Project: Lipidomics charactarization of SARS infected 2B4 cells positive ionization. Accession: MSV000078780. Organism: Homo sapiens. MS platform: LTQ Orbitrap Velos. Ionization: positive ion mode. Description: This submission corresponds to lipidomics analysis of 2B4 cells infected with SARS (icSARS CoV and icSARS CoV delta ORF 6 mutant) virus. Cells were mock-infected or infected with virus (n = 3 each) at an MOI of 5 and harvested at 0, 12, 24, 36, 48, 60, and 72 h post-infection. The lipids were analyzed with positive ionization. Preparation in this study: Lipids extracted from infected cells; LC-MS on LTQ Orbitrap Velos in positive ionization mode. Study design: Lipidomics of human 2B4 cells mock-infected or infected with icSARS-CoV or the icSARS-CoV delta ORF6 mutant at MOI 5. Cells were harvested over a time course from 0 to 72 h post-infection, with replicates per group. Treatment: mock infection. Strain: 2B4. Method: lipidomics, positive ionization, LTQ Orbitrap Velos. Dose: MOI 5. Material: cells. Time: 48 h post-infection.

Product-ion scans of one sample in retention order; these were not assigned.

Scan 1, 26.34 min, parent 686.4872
228.1600 100
669.5099 52
459.2950 26
403.2309 15
175.1033 9
193.1181 8
613.4252 5
347.1584 4
211.1052 4
668.5021 2
630.4379 2
427.2406 1
670.4891 1
651.4669 1

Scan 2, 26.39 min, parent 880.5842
570.3809 100
862.6233 59
183.9762 26
227.1997 12
651.6672 11
552.3939 10
863.6680 9
621.6163 8
572.4393 7
844.6317 6
625.4950 6
845.7123 5
695.7760 5
681.8562 5
850.6978 5
789.2151 5
846.6275 4
605.6106 4
821.6263 3
824.5371 3
607.6757 3
629.5844 3
553.2248 3
579.7085 3
723.5782 3
768.5802 3
793.5782 3
604.2388 3

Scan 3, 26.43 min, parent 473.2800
417.2163 100
361.1544 50
427.3159 14
305.0920 9
473.2799 7
373.2689 5
211.0506 4
185.1527 3
327.2278 3
298.3092 2
435.2804 2

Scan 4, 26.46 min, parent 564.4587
564.4635 100
270.2339 47
546.4581 25
321.1745 10
547.4575 1
382.2459 1
288.2555 1
271.2583 1
265.1207 1

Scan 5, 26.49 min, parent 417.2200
361.1547 100
305.0923 70
417.2159 47
211.0509 26
119.0851 5
120.0884 3
297.2779 3
105.0331 2
129.0906 2
181.0338 2
199.0443 1
360.3423 1

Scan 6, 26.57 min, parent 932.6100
914.7145 100
286.9656 86
747.4830 32
627.6735 28
803.4452 24
903.7105 21
859.5168 21
876.6302 20
672.6082 19
785.5615 17
896.6619 15
691.3873 15
736.7362 15
915.7972 14
668.7421 12
287.9832 12
581.5790 12
841.5813 12
635.3671 11
897.6757 11
888.9694 11
900.8738 10
904.7258 10
888.2266 9
707.9817 9
729.4562 8
671.8596 8
647.2537 8

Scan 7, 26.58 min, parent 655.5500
342.2806 100
370.2331 99
341.2751 84
599.1627 75
369.2472 66
637.4685 44
521.3804 42
201.0996 39
213.1032 37
185.0713 37
159.0364 37
171.0599 37
267.2095 35
268.1996 34
173.0676 31
157.0201 31
199.0885 31
145.0338 29
314.2115 29
313.2044 27
214.0987 26
187.0938 25
143.0470 25
371.2522 24
580.5490 23
581.4082 23
202.0977 22
186.0655 21

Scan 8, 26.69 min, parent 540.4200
540.4191 100
270.2778 97
521.4374 30
484.3611 27
271.2812 23
522.4058 13
288.2884 13
296.1923 7
195.1371 7
358.2199 6
295.1891 6
357.2447 5
289.2918 5
356.2417 4
339.2343 4
281.1733 4
466.3490 4
340.2105 3
272.2845 3
338.2307 3
316.2836 2
344.2776 2
167.1057 2
298.3095 2
297.1702 2
115.0750 2
104.1066 2
413.3053 1

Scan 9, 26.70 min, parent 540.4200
522.4414 100
270.2718 90
484.3662 90
521.4997 53
271.2492 27
288.2784 21
523.4418 15
344.2870 11
466.3534 10
358.2269 8
281.1660 8
316.2721 6
289.2622 6
272.2490 5
485.1076 5
345.2827 5
296.1755 4
496.5602 4
295.1806 4
298.2675 3
297.1220 3
494.4650 3
414.3892 3
304.2825 3
512.5573 3
195.1050 2
253.1316 2
357.3384 2

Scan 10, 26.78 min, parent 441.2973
311.1625 100
441.2925 71
329.1728 68
367.2248 52
273.1109 34
385.2342 33
167.1422 20
255.1001 13
357.2393 13
339.2292 11
168.1458 7
165.0901 7
299.1623 5
217.0481 4
423.2838 4
287.2369 4
405.2766 4
301.1774 4
283.1692 4
121.0641 3
385.1214 3
95.0850 3
109.1005 3
119.0849 2
355.2249 2
133.0852 2
189.1621 2
111.0438 2

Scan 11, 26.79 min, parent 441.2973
385.2299 100
329.1646 46
423.3115 22
367.2285 21
311.1450 21
273.1068 13
315.1632 13
357.2244 9
167.0962 5
339.2207 5
413.3102 3
384.3054 2
395.2841 2
422.3873 2
405.2909 2
325.1995 2
424.3594 2
355.2295 2
287.2801 2
168.0980 2
217.0658 2
207.0869 1
386.3552 1
335.2827 1
371.0544 1
381.3289 1
341.2922 1
299.2261 1

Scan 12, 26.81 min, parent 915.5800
655.5679 100
897.5998 25
654.5740 25
653.6653 18
370.3268 9
697.5402 7
371.3119 6
369.2285 6
879.6423 4
859.5974 4
803.5687 3
342.2901 3
843.5184 2
649.3925 2
673.6298 2
295.3133 2
599.4484 2
260.1502 2
886.7123 2
259.1347 2
341.3186 2
730.5758 1
656.3224 1
219.1968 1
719.6824 1
871.6332 1
647.3463 1
861.5800 1

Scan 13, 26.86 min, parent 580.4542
270.2570 100
562.4683 30
337.1973 9
547.4921 4
281.1346 2
237.1081 2
524.3968 2
265.1554 2
563.4763 1
398.2635 1
271.3327 1
378.3234 1
266.2511 1

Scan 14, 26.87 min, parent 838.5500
653.5721 100
652.6226 13
627.5808 12
651.5851 8
820.5955 4
654.2939 3

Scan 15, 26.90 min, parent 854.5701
544.3693 100
836.6294 50
655.6028 47
184.0299 34
837.5886 20
259.2198 11
669.5945 11
794.6427 10
526.4041 9
819.7615 7
756.6472 7
818.8269 7
628.6478 6
835.7312 6
654.7261 4
653.6895 3
799.5789 3
545.3542 3
713.6100 3
577.6454 3
767.5450 3
627.6797 3
568.5784 2
766.6050 2
569.3488 2
580.6716 2
546.3481 2
763.5510 2

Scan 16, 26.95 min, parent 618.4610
600.4948 100
601.3856 52
531.3138 52
279.2060 29
342.3546 26
265.2631 26
343.4027 19
583.3550 18
335.3394 15
321.3563 14
184.1052 13
266.2634 13
489.3311 12
280.2755 11
315.1345 9
419.3418 8
341.2768 8
476.2723 8
475.3030 8
544.7015 7
543.7029 7
563.4692 7
557.5610 6
363.2568 6
316.2569 6
558.5563 6
568.9910 6
562.3736 6

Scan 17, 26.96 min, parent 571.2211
554.0742 100
197.1773 17
515.3367 15
340.0363 9
562.8407 7
552.4594 7
311.2547 6
514.4493 3
215.0803 2
535.5910 2
459.2360 2
312.3175 2
283.2758 1
270.3264 1
555.0722 1
316.3563 1

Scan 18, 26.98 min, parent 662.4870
607.3811 100
645.5220 69
341.2589 59
644.4990 40
627.5963 29
184.0058 22
551.4034 9
606.2727 8
632.4698 7
564.5574 7
503.1570 6
419.3649 6
626.6677 5
287.1751 5
653.7593 5
643.5814 5
361.2705 4
521.4495 3
633.7304 3
574.3234 3
589.3903 3
631.7303 3
269.2730 3
529.4703 3
550.5712 3
528.6130 2
536.3158 2
618.4377 2

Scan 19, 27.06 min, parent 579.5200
270.2288 100
562.4510 38
579.5269 35
337.1713 9
523.3474 6
561.4221 6
265.1495 5
266.2059 5
240.1699 4
267.2503 4
239.2273 3
281.1165 3
237.1181 2
322.2625 2
271.1206 2
505.4897 2
563.1564 2
241.2973 2
248.2253 2
524.4252 2
398.2424 2
487.4253 2
323.3059 1
321.2590 1
570.9413 1
249.1977 1

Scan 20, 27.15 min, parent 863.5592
678.5726 100
845.6142 95
652.5621 56
511.3912 40
603.5237 35
510.4028 24
834.6295 15
819.7112 15
827.6357 12
846.5259 11
651.6144 10
539.3381 10
649.5093 8
611.3062 8
184.0311 8
807.5264 6
677.7114 5
653.6085 5
648.4990 5
817.4819 4
577.5209 4
804.6842 4
776.5853 3
828.6441 3
758.6432 3
667.6828 3
591.5618 3
581.3826 3

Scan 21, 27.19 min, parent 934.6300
674.6101 100
916.7179 43
282.9720 16
287.0737 15
652.5569 13
673.6778 10
905.5763 7
605.6328 7
878.5787 7
899.6317 7
676.6420 6
738.7490 6
749.5164 6
917.7172 6
692.5270 6
675.6252 5
637.4327 5
898.6475 4
751.0795 4
623.5477 4
629.6966 4
649.4631 4
904.6845 3
651.6517 3
284.0283 3
691.7961 3
714.2925 3
726.6788 3

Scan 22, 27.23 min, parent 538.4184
520.4402 100
270.2441 67
521.3702 20
288.2488 20
295.1472 12
356.2335 8
283.2244 6
282.2782 6
519.3432 5
467.3886 4
184.0464 4
271.3057 3
479.4252 3
482.3918 3
509.4532 3
481.2662 3
298.2286 2
269.0866 2
461.2869 2
468.4322 2
510.5013 2
412.4230 2
505.1135 1
304.3393 1
281.1883 1
338.2578 1

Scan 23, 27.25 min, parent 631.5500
346.2298 100
345.2452 68
290.1819 28
347.2239 24
289.1794 23
556.5095 21
267.1964 21
268.1949 19
342.2685 18
272.1707 18
341.2609 15
163.0717 15
271.1644 14
328.2234 13
189.0923 11
343.2443 11
574.5417 10
557.5022 10
145.0267 10
175.1011 10
164.0660 9
327.2275 9
161.0540 9
201.0726 8
187.0577 8
215.1021 8
203.0839 8
613.4780 7

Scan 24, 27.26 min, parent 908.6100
648.5518 100
890.6261 74
879.6246 60
650.5896 59
628.5308 36
712.6750 22
891.6935 16
649.5065 14
282.9968 11
872.6324 9
623.4393 9
647.5458 9
817.5986 8
629.4413 8
626.6598 8
873.8497 8
341.2030 7
625.8707 7
723.6840 6
624.2670 6
286.9624 5
430.2604 5
439.2839 5
748.5249 4
849.4161 4
836.6187 4
683.4380 4
652.0021 4

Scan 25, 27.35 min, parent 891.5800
631.5734 100
873.6904 43
630.5927 31
629.6573 16
862.6829 14
505.2474 8
831.7982 7
507.2026 6
874.6363 6
706.6306 6
855.6491 3
346.3080 3
539.4136 3
695.6937 3
607.4044 3
649.6345 3
671.5081 3
859.7046 3
606.3920 3
760.6858 3
551.3786 3
347.3190 2
623.5108 2
835.6177 2
605.4903 2
612.3437 2
407.1952 2
650.2873 2

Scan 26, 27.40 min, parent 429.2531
373.1823 100
340.9944 12
411.3079 6
317.0982 4
374.2189 2
318.8786 2
327.1922 2
309.2386 2
410.3937 1

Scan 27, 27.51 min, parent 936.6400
751.4365 100
750.4538 52
807.4199 26
733.4219 25
695.3423 24
901.7145 21
694.3993 18
676.5165 17
789.5196 14
732.4391 13
806.3904 11
749.4769 10
845.5596 10
863.4875 9
693.4838 5
528.3432 5
638.2883 5
639.3085 5
529.3250 5
788.5394 4
641.5000 3
677.4650 3
731.5818 3
282.9643 3
527.3895 3
584.4143 3
585.5164 2
862.3693 2

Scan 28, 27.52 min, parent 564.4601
564.4680 100
270.2325 51
546.4716 25
321.1541 15
547.4708 3
382.3480 2
271.2460 2
458.2546 1
508.4129 1
265.1628 1
322.1917 1
249.1337 1

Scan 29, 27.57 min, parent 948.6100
819.4952 100
801.5791 25
875.6540 23
913.6041 22
763.4620 17
931.6759 14
857.5520 14
930.6923 11
545.3158 7
629.6069 7
527.3010 7
731.5508 5
583.3525 4
489.3213 4
693.4138 4
653.5524 3
637.3406 3
275.1033 3
581.2232 3
892.6370 2
874.7879 2
675.4156 2
619.3945 2
639.4927 2
749.4449 1
745.5080 1
907.5936 1
707.4948 1

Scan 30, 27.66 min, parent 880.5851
862.7343 100
621.5878 40
793.5590 38
570.4935 34
863.8217 19
845.7085 16
862.1293 12
184.0061 12
844.8118 10
544.4496 10
652.6656 9
651.6667 8
283.0735 8
681.6464 7
622.6576 7
695.7350 7
542.3375 7
579.5811 7
408.4103 7
837.6616 7
625.6432 6
286.9454 6
597.3179 6
796.6161 6
577.4617 6
629.6249 6
694.9780 6
804.4769 6

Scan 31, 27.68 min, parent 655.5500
341.3126 100
342.3054 93
599.3972 88
370.2877 54
637.5320 45
369.3169 44
371.3351 37
638.4124 37
267.2390 27
343.3256 26
173.0980 23
171.1029 21
213.1433 21
159.1137 20
145.0493 18
185.1096 18
183.2004 18
598.5705 18
203.1899 18
201.1602 16
199.1357 16
295.3168 16
367.3006 15
268.3109 15
296.2507 15
313.2900 14
157.0587 14
581.5371 14

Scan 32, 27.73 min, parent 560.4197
504.3939 100
542.4348 97
543.3946 66
500.4802 25
524.4246 16
417.2257 11
473.4005 10
501.3652 10
514.4119 9
251.1892 9
525.4043 8
522.4622 6
551.4050 6
238.1914 5
406.8870 5
532.5161 5
221.2249 5
316.3042 4
397.3077 4
298.3337 4
257.2607 4
518.4304 3
301.2145 3
486.3757 3
490.3492 3
447.4872 3
360.8283 3
478.3325 3

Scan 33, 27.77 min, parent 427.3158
427.3189 100
327.2238 96
409.3447 24
371.2468 15
397.3027 15
345.2005 6
328.2176 3
410.3240 3
381.4435 2
353.3173 2
370.3910 2
315.1341 1
391.2189 1
325.2400 1
297.2488 1
399.4098 1
343.2430 1

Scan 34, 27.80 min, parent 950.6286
765.3969 100
709.3224 91
653.2798 28
747.4424 24
821.4225 18
691.4459 9
803.5020 9
859.6565 6
597.2883 6
543.2925 4
877.7431 3
599.3415 2
635.2866 2
527.3403 2
764.1516 1
933.7097 1
710.2689 1
690.5683 1
877.0731 1
932.5667 1
707.8525 1
487.2450 1

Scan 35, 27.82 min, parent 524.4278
270.2469 100
506.4243 23
507.3899 8
271.2518 7
184.0425 3
281.1524 2
469.2109 1
468.3515 1
505.5442 1

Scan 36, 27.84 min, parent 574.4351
556.4003 100
518.3363 84
319.1153 83
557.4527 52
375.1440 27
455.3205 18
539.4360 18
298.3160 18
517.3419 14
361.2437 14
462.2379 13
500.3936 12
546.4394 12
514.4633 12
538.4407 11
515.3196 11
445.3676 11
528.4642 10
501.3990 10
427.3025 9
529.4639 9
476.4458 8
184.0912 6
327.2430 6
328.3454 6
519.3492 6
399.3056 5
411.4044 5

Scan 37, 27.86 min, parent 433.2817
433.2818 100
397.3058 32
363.2045 27
377.1862 9
321.1269 6
327.2269 5
130.0838 3
152.8287 3
411.1066 3
342.0584 3
310.3036 3
171.8922 3
138.9809 3
150.0871 3

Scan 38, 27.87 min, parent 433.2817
377.1879 100
363.1999 56
397.3215 33
415.3173 7
320.9344 3
376.2041 3
322.9199 2
416.2320 2
364.2768 2
398.3546 2
351.1902 2
311.2913 1
327.2035 1

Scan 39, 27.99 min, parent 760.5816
183.9907 100
522.3654 20
575.5330 10
742.5399 8
606.6026 5
603.6385 3
504.3959 2
743.5057 2
494.3137 2
496.3441 2
619.6097 1
724.5822 1
478.3019 1

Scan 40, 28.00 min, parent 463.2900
463.2921 100
363.2042 86
427.3161 51
327.2278 11
433.2822 8
445.2821 4
409.3054 4
397.3061 3
407.2564 2
381.2155 2
184.0724 1
345.2382 1

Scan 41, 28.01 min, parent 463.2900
363.1944 100
427.3036 73
445.2815 18
407.2440 14
433.2702 11
184.0233 4
197.0469 3
381.2371 2
446.2697 2
428.3604 2
351.2014 2
327.1811 1
364.2051 1
425.3956 1

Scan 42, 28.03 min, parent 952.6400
767.4208 100
711.3594 60
710.4003 56
766.4500 48
749.4947 20
823.5129 18
934.6689 17
654.3930 17
655.3711 15
692.5437 15
805.4500 13
709.3526 12
822.7081 9
765.4731 8
748.4225 7
653.3820 7
861.6814 7
935.7596 7
693.5206 6
804.4728 5
598.2516 4
917.7259 3
637.4830 3
600.5361 3
821.9538 3
768.2387 2
544.4269 2
584.5840 2

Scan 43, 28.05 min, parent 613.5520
269.1652 100
327.2491 80
203.1185 29
595.3642 24
557.3325 24
309.2288 23
287.1851 22
381.2851 17
271.1836 15
253.2323 12
596.2324 11
343.2139 10
171.0417 9
201.1067 8
199.1506 8
241.1349 7
291.2628 7
157.0366 7
175.1011 7
345.3009 7
185.1528 6
213.1587 6
187.0985 5
189.1322 5
197.1431 5
183.1101 5
173.0268 5
227.1509 5

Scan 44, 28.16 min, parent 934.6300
749.4382 100
693.3118 30
731.4902 24
805.5492 23
899.7646 13
787.5310 12
674.6162 9
843.6823 8
861.5308 7
527.3278 6
637.4485 4
639.5007 4
675.4222 4
804.5768 4
916.5319 4
583.3766 3
748.2042 3
917.7324 2
750.2295 1
287.0004 1
694.4159 1

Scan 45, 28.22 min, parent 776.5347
591.5396 100
577.5410 22
758.5671 13
592.1884 4
184.0305 3
759.3081 1

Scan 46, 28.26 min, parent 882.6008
864.6083 100
544.4188 47
622.5154 46
627.5772 32
795.5416 31
184.1183 18
572.3936 18
683.5700 13
865.7206 11
846.7783 10
847.6158 9
282.9976 9
623.5641 9
697.5342 8
752.6118 7
781.3844 7
621.5659 7
822.5543 7
578.3641 6
648.6514 6
824.7731 6
526.4174 6
844.6668 5
784.5808 5
653.5307 5
792.1302 5
850.5425 4
823.7126 4

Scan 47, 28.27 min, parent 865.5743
680.5516 100
847.5993 82
654.5492 60
605.5582 18
848.3964 13
829.6546 13
491.5677 13
806.5200 12
505.2517 11
652.6332 10
653.5714 9
647.5477 9
831.6506 8
184.1264 7
581.3693 7
805.4035 5
830.5330 5
767.7493 4
821.6534 4
836.6592 4
764.5472 4
679.5236 4
646.8041 3
856.5794 3
341.4030 3
511.4731 3
791.2461 3
651.5237 3

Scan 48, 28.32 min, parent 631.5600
342.2758 100
341.2837 72
343.2799 38
631.5694 24
346.2395 14
345.2495 10
293.2457 8
272.1981 8
271.1983 7
613.4888 6
265.2154 6
575.3901 5
347.2589 4
290.2112 4
557.5375 4
349.2715 3
267.2078 3
289.2272 3
268.1949 3
556.5619 3
163.0717 2
205.1318 2
273.1964 2
389.2866 2
614.4522 2
328.2505 2
396.3012 2
321.2413 2

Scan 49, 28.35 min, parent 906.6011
888.7047 100
906.5932 62
646.5360 35
622.5861 25
870.8311 17
889.7299 17
740.5010 14
877.7225 12
568.2959 10
625.4327 10
712.3815 10
184.0945 9
846.5574 9
628.5696 9
739.7065 9
355.2496 8
651.5616 8
299.0239 8
282.9437 7
818.5677 7
833.6196 7
632.5056 7
475.3887 7
592.4283 7
721.6859 6
865.9983 6
620.4200 6
668.4588 6

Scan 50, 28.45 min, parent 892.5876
763.4470 100
707.3348 76
745.4627 48
819.4599 47
557.2906 33
801.5391 27
501.1776 27
651.3143 26
689.3956 23
857.5733 15
539.2877 12
874.6993 10
483.2090 10
875.6434 8
633.3451 5
595.2866 5
762.3638 5
708.0330 4
323.1382 2
556.2800 2
863.6895 2
267.1363 2
832.7499 2
577.3207 2
632.4910 2
637.5146 2
746.2177 2
820.1230 2

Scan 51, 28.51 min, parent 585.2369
568.1638 100
211.1585 23
339.9860 15
566.7436 2
